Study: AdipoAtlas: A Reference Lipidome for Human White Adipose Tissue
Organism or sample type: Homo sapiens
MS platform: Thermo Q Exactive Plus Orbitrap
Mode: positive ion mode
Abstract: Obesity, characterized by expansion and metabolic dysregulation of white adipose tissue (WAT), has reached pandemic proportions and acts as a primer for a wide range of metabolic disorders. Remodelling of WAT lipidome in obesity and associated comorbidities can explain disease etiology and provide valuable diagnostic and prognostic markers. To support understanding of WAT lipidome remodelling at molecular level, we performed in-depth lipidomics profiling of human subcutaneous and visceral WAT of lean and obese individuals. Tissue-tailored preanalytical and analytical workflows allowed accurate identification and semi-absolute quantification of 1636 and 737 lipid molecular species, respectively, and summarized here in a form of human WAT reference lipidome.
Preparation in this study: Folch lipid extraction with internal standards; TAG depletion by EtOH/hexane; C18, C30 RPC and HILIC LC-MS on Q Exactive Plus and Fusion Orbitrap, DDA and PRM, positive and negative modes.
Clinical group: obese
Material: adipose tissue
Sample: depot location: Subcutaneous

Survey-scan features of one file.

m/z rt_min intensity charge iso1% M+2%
746.624 18.50 1.4e6 1 33 -
800.616 18.50 1.0e6 - - -
958.689 18.50 6.5e5 - - -
573.541 18.50 5.1e5 1 21 -
184.073 18.51 1.8e6 - - -
797.652 18.51 8.7e5 - - -
214.084 18.51 1.5e6 - - -
772.611 18.52 1.3e6 - - -
572.538 18.52 1.2e6 - - -
747.598 18.52 1.0e6 - - -
902.585 18.53 5.6e5 1 63 -
768.576 18.53 5.4e5 - - -
572.525 18.55 1.2e6 - - -
159.030 18.56 1.0e6 - - -
214.084 18.57 1.9e6 - - -
740.556 18.58 4.6e6 1 49 11
834.598 18.58 4.2e6 1 47 7
745.620 18.58 2.9e6 - - -
184.073 18.58 2.5e6 - - -
796.583 18.58 9.0e5 1 52 22
767.602 18.58 6.1e5 1 39 -
816.587 18.58 3.4e6 1 51 -
573.528 18.58 5.0e5 - - -
149.023 18.59 2.1e6 - - -
118.065 18.60 2.1e6 - - -
214.084 18.61 1.8e6 - - -
724.524 18.63 8.9e5 - - -
728.558 18.64 2.4e6 1 43 -
593.514 18.64 2.3e6 - - -
638.572 18.64 2.1e6 - - -
820.621 18.64 2.0e6 1 46 -
577.510 18.64 1.7e6 1 19 -
770.569 18.64 1.1e6 1 60 14
613.550 18.65 1.0e6 1 15 -
665.591 18.65 8.7e5 1 34 -
631.470 18.66 4.0e6 - - -
639.576 18.66 1.1e6 - - -
594.517 18.66 1.1e6 1 22 -
704.549 18.66 6.9e5 - - -
430.381 18.66 6.9e5 1 37 -
683.483 18.66 5.7e5 1 42 -
638.562 18.67 3.7e6 1 19 -
619.529 18.67 2.1e6 1 39 -
771.635 18.67 1.1e6 1 54 -
338.277 18.67 8.6e5 1 16 -
337.273 18.70 3.8e6 - - -
657.485 18.70 2.9e6 - - -
664.587 18.70 1.9e6 - - -
632.473 18.70 1.8e6 - - -
314.277 18.70 1.2e6 - - -
618.505 18.70 6.9e5 - - -
214.084 18.71 1.9e6 - - -
141.000 18.72 5.0e6 - - -
537.488 18.73 1.2e6 - - -
774.540 18.74 2.5e6 1 51 13
658.489 18.74 1.1e6 - - -
778.574 18.75 1.3e6 1 49 -
966.694 18.75 5.2e5 - - -
823.640 18.76 5.0e5 - - -
214.085 18.78 1.7e6 - - -
141.000 18.79 4.9e6 - - -
177.055 18.79 2.2e6 - - -
214.084 18.79 1.7e6 - - -
103.956 18.79 1.3e6 - - -
146.980 18.80 3.1e6 - - -
159.011 18.80 2.2e6 - - -
721.593 18.84 5.8e6 1 25 5
797.624 18.84 4.3e6 1 24 -
768.588 18.84 3.5e6 1 45 -
792.587 18.84 2.7e6 - - -
742.572 18.84 1.8e6 - - -
759.222 18.84 6.6e5 - - -
801.619 18.84 5.1e5 1 33 -
177.055 18.86 2.2e6 - - -
160.023 18.86 8.0e5 - - -
588.533 18.87 2.0e6 1 40 9
758.221 18.87 1.1e6 - - -
743.576 18.87 9.0e5 - - -
548.540 18.87 7.3e5 1 40 -
566.551 18.88 1.5e6 1 42 10
818.603 18.88 1.3e6 1 50 -
793.591 18.88 1.1e6 - - -
822.637 18.88 9.3e5 - - -
760.218 18.88 5.3e5 1 45 17
840.638 18.88 4.9e5 1 24 -
146.980 18.90 3.3e6 - - -
226.951 18.90 9.6e5 - - -
728.558 18.93 2.4e6 - - -
839.635 18.93 1.9e6 - - -
177.055 18.94 2.3e6 - - -
288.922 18.94 5.0e5 - - -
750.540 18.95 5.0e5 1 57 -
838.631 18.96 3.3e6 - - -
662.572 18.96 1.5e6 1 45 11
667.527 18.96 1.4e6 1 56 13
729.562 18.96 1.2e6 1 26 -
860.613 18.96 6.3e5 - - -
732.590 18.96 5.9e5 - - -
146.980 18.97 3.3e6 - - -
605.584 18.97 9.4e5 1 41 -
184.073 18.98 1.6e6 - - -
577.480 18.98 1.0e6 - - -
118.065 19.00 2.1e6 - - -
164.013 19.00 1.1e6 - - -
592.566 19.00 9.6e5 1 44 15
146.980 19.02 3.4e6 - - -
603.496 19.02 2.5e6 1 37 9
563.503 19.02 1.5e6 1 35 8
901.637 19.02 1.2e6 1 53 -
614.548 19.02 8.9e5 1 47 -
598.540 19.02 2.7e6 - - -
629.511 19.02 9.9e5 - - -
625.559 19.02 6.2e5 - - -
214.084 19.03 1.5e6 - - -
114.092 19.06 1.6e6 - - -
624.556 19.06 1.3e6 - - -
599.544 19.06 9.7e5 1 23 -
849.624 19.06 5.9e5 - - -
815.635 19.07 2.2e6 - - -
968.709 19.07 2.1e6 - - -
551.503 19.07 1.7e6 - - -
591.496 19.07 1.6e6 - - -
964.676 19.07 9.8e5 - - -
970.717 19.07 5.8e5 1 34 -
141.000 19.09 5.0e6 - - -
942.694 19.09 5.2e6 1 61 21
814.631 19.09 4.5e6 - - -
836.614 19.09 6.8e5 - - -
299.258 19.09 6.5e5 - - -
965.680 19.09 6.0e5 - - -
592.499 19.09 5.7e5 - - -
969.713 19.10 1.4e6 - - -
141.000 19.12 5.0e6 - - -
102.092 19.12 3.0e6 - - -
214.084 19.12 1.6e6 - - -
215.096 19.12 6.0e5 - - -
214.095 19.13 1.4e6 - - -
114.092 19.16 1.4e6 - - -
125.986 19.16 9.4e5 - - -
822.124 19.16 5.2e5 1 69 -
758.605 19.17 1.2e6 1 60 -
826.571 19.17 1.0e6 - - -
849.606 19.17 7.4e5 - - -
816.637 19.17 6.4e5 - - -
125.000 19.17 5.2e5 - - -
219.174 19.18 1.5e6 - - -
118.065 19.20 2.0e6 - - -
184.073 19.22 3.3e6 - - -
797.593 19.22 5.9e5 - - -
787.659 19.22 3.2e6 1 22 10
548.504 19.22 2.0e6 - - -
688.587 19.22 7.1e5 - - -
796.108 19.22 7.0e5 1 51 -
141.000 19.25 5.3e6 - - -
214.084 19.25 1.6e6 - - -
809.116 19.25 5.8e5 - - -
232.119 19.26 1.1e6 - - -
807.634 19.27 5.3e6 1 53 -
746.569 19.27 4.0e6 - - -
764.607 19.27 2.2e6 - - -
811.099 19.27 1.0e6 - - -
754.574 19.27 9.9e5 - - -
549.507 19.27 9.2e5 1 19 -
160.023 19.27 7.3e5 - - -
788.578 19.27 5.7e5 1 48 -
788.663 19.27 5.7e5 - - -
662.571 19.28 1.1e6 1 56 15
809.618 19.28 6.0e5 2 57 -
214.085 19.29 1.6e6 - - -
768.551 19.31 6.5e5 1 52 -
747.572 19.32 1.7e6 - - -
361.273 19.32 9.7e5 1 30 -
645.564 19.32 6.4e5 - - -
667.527 19.32 6.4e5 1 45 16
240.268 19.32 5.1e5 - - -
146.980 19.33 3.0e6 - - -
784.582 19.33 1.7e6 - - -
827.575 19.33 5.1e5 - - -
918.694 19.34 7.4e5 1 77 25
618.545 19.34 4.1e6 1 39 -
149.023 19.34 2.4e6 - - -
878.585 19.34 2.3e6 1 55 15
809.641 19.34 7.8e5 1 20 -
141.000 19.35 4.3e6 - - -
644.561 19.35 1.4e6 - - -
214.085 19.37 1.6e6 - - -
601.519 19.37 7.6e5 1 45 -
875.622 19.38 6.2e5 - - -
623.501 19.39 3.0e6 1 42 9
639.475 19.40 6.9e5 1 46 -
223.096 19.41 1.3e6 - - -
649.516 19.41 1.5e6 - - -
146.980 19.42 3.5e6 - - -
177.055 19.42 2.4e6 - - -
141.000 19.43 5.1e6 - - -
103.956 19.43 1.1e6 - - -
145.017 19.43 6.1e5 - - -
236.071 19.43 5.9e5 - - -
650.520 19.44 5.8e5 - - -
159.011 19.46 2.3e6 - - -
226.951 19.46 1.3e6 - - -
573.485 19.47 9.3e5 - - -
288.922 19.47 5.6e5 - - -
311.258 19.47 6.3e5 - - -
568.530 19.48 7.8e5 - - -
114.092 19.50 1.6e6 - - -
821.650 19.50 8.0e5 - - -
102.092 19.53 2.8e6 - - -
651.532 19.53 9.3e5 1 49 -
798.637 19.53 7.4e5 - - -
822.636 19.53 5.4e5 - - -
214.084 19.55 1.7e6 - - -
629.550 19.55 5.2e5 - - -
659.501 19.56 2.2e6 1 42 -
666.603 19.56 2.1e6 - - -
604.602 19.56 6.3e5 - - -
621.545 19.57 2.4e6 - - -
646.576 19.57 2.1e6 - - -
634.489 19.57 1.9e6 - - -
780.589 19.57 1.3e6 1 55 13
608.551 19.57 1.2e6 - - -
612.582 19.57 6.8e5 - - -
711.514 19.57 5.3e5 - - -
215.089 19.58 1.8e6 - - -
831.694 19.58 1.0e6 1 45 15
620.561 19.58 5.2e5 1 40 -
937.708 19.59 6.5e5 1 39 -
962.720 19.59 6.2e5 1 65 -
141.000 19.60 5.0e6 - - -
214.095 19.60 1.6e6 - - -
667.606 19.60 8.6e5 - - -
944.709 19.60 5.8e5 - - -
670.616 19.60 6.6e5 - - -
987.723 19.61 2.2e6 1 36 -
622.548 19.61 1.0e6 1 44 -
647.579 19.61 9.9e5 1 29 -
569.514 19.61 9.8e5 - - -
570.545 19.61 6.1e5 1 44 -
645.545 19.61 5.2e5 - - -
342.299 19.62 4.5e6 - - -
1212.034 19.62 2.7e6 1 79 33
667.527 19.62 2.6e6 - - -
1238.049 19.62 1.5e6 1 93 46
662.511 19.62 1.5e6 - - -
936.704 19.62 1.3e6 - - -
1241.059 19.62 1.1e6 1 84 40
896.712 19.62 7.9e5 1 81 -
341.296 19.62 5.9e5 - - -
624.555 19.63 1.7e6 1 44 11
553.510 19.63 1.1e6 1 22 -
337.273 19.63 8.8e5 - - -
776.616 19.63 5.1e5 1 38 -
595.548 19.65 7.1e5 1 27 -
986.720 19.66 3.1e6 - - -
669.613 19.66 1.3e6 - - -
668.530 19.66 1.1e6 - - -
686.501 19.66 6.1e5 - - -
597.536 19.66 5.8e5 - - -
633.485 19.66 4.5e6 - - -
118.065 19.66 2.0e6 - - -
552.571 19.66 1.3e6 1 45 -
343.302 19.66 9.9e5 - - -
341.305 19.66 7.4e5 - - -
570.517 19.66 5.2e5 - - -
762.656 19.66 5.1e5 1 32 -
593.502 19.66 5.0e5 - - -
640.588 19.67 2.4e6 - - -
594.545 19.67 2.0e6 - - -
825.683 19.68 7.3e5 1 50 -
685.498 19.69 1.4e6 - - -
1186.018 19.69 8.9e5 1 81 -
620.521 19.69 6.4e5 - - -
663.514 19.69 6.3e5 - - -
761.653 19.70 8.4e5 - - -
125.986 19.74 1.0e6 - - -
832.240 19.74 6.0e5 - - -
600.569 19.75 3.1e6 1 32 -
664.587 19.75 1.4e6 1 47 -
630.618 19.75 9.4e5 - - -
607.469 19.75 6.6e5 - - -
141.000 19.78 5.4e6 - - -
146.980 19.78 3.3e6 - - -
159.011 19.78 2.2e6 - - -
214.095 19.79 1.5e6 - - -
669.543 19.80 1.6e6 1 53 -
177.055 19.83 2.5e6 - - -
214.084 19.83 2.0e6 - - -
146.980 19.84 3.4e6 - - -
164.013 19.85 9.4e5 - - -
821.650 19.85 2.5e6 - - -
795.634 19.85 1.8e6 1 52 14
994.715 19.85 1.4e6 1 60 22
972.734 19.85 9.5e5 1 57 19
794.603 19.85 8.8e5 - - -
620.597 19.85 8.6e5 1 40 -
962.720 19.85 7.5e5 1 66 30
802.631 19.85 6.7e5 1 53 17
752.556 19.85 6.7e5 - - -
970.725 19.85 6.1e5 - - -
730.574 19.86 2.5e6 1 49 15
212.074 19.87 2.3e6 - - -
822.653 19.89 1.3e6 - - -
223.096 19.90 1.5e6 - - -
226.951 19.91 1.6e6 - - -
629.606 19.91 1.0e6 - - -
141.000 19.92 5.3e6 - - -
125.986 19.92 1.1e6 - - -
628.602 19.94 1.8e6 - - -
600.556 19.94 5.2e5 1 53 -
684.569 19.95 1.1e6 1 48 9
631.527 19.95 9.6e5 - - -
605.511 19.95 7.7e5 - - -
288.922 19.95 6.6e5 - - -
146.980 19.96 3.4e6 - - -
177.055 19.98 2.7e6 - - -
850.668 19.98 5.8e5 - - -
214.084 19.98 1.6e6 - - -
103.956 19.98 1.2e6 - - -
746.605 20.03 1.1e6 1 46 -
824.652 20.04 6.7e5 - - -
800.652 20.04 5.5e5 - - -
774.637 20.06 3.2e6 1 55 -
594.582 20.06 1.1e6 1 40 11
616.564 20.06 9.0e5 - - -
184.073 20.07 2.0e6 - - -
141.000 20.09 5.1e6 - - -
576.571 20.10 5.2e5 - - -
838.676 20.11 6.9e5 - - -
971.641 20.11 5.0e5 - - -
903.653 20.12 2.8e6 1 57 -
851.640 20.12 1.5e6 1 54 -
602.587 20.12 9.0e5 - - -
946.724 20.12 5.8e5 - - -
836.167 20.13 1.2e6 - - -
184.073 20.14 2.4e6 - - -
620.597 20.15 2.7e6 1 41 -
748.621 20.15 2.3e6 1 50 13
426.319 20.16 7.0e5 2 51 -
992.707 20.16 5.6e5 1 76 -
970.725 20.17 3.4e6 1 67 23
125.986 20.17 1.2e6 - - -
920.710 20.17 1.1e6 1 69 -
612.556 20.17 9.8e5 1 43 -
766.655 20.17 5.4e5 1 54 -
214.084 20.18 1.6e6 - - -
626.572 20.18 7.7e5 1 44 -
642.579 20.19 1.7e6 1 42 10
832.663 20.19 7.6e5 1 49 15
839.699 20.19 6.5e5 - - -
159.030 20.20 1.1e6 1 10 -
631.527 20.20 5.2e5 1 37 -
612.556 20.24 8.9e5 - - -
160.023 20.24 7.8e5 - - -
214.095 20.24 1.6e6 - - -
214.085 20.26 1.8e6 - - -
146.980 20.27 3.2e6 - - -
219.174 20.27 1.3e6 - - -
184.073 20.28 2.3e6 - - -
214.084 20.29 1.6e6 - - -
790.678 20.33 1.7e6 1 14 -
878.641 20.33 1.3e6 - - -
104.107 20.33 5.2e5 - - -
184.073 20.34 2.8e6 - - -
825.624 20.34 1.0e6 - - -
810.152 20.34 8.6e5 1 22 -
145.017 20.34 6.9e5 - - -
413.311 20.36 5.3e5 - - -
822.657 20.37 1.1e6 2 91 -
946.725 20.37 5.6e5 1 58 -
826.627 20.37 5.6e5 - - -
877.637 20.37 2.2e6 - - -
827.699 20.37 1.7e6 1 58 21
816.647 20.37 1.4e6 1 54 -
784.666 20.41 5.4e5 - - -
214.085 20.43 1.4e6 - - -
508.545 20.43 6.2e5 - - -
141.000 20.44 4.9e6 - - -
146.980 20.45 3.2e6 - - -
806.647 20.45 7.7e5 - - -
177.055 20.48 2.7e6 - - -
103.956 20.49 1.1e6 - - -
651.532 20.50 6.8e5 1 44 -
214.085 20.51 1.6e6 - - -
646.577 20.52 5.4e5 - - -
121.123 20.54 1.0e6 1 10 -
186.044 20.55 9.9e5 - - -
601.517 20.56 2.1e6 1 39 8
596.561 20.56 1.2e6 1 43 -
339.289 20.56 1.1e6 1 27 -
617.491 20.56 5.2e5 - - -
146.980 20.57 3.3e6 - - -
837.680 20.57 7.2e5 1 54 -
790.633 20.57 6.1e5 - - -
223.096 20.58 1.4e6 - - -
102.092 20.59 4.3e6 - - -
177.055 20.59 2.7e6 - - -
214.095 20.59 1.6e6 - - -
575.501 20.59 7.3e5 1 35 -
141.000 20.61 5.5e6 - - -
214.084 20.61 1.9e6 - - -
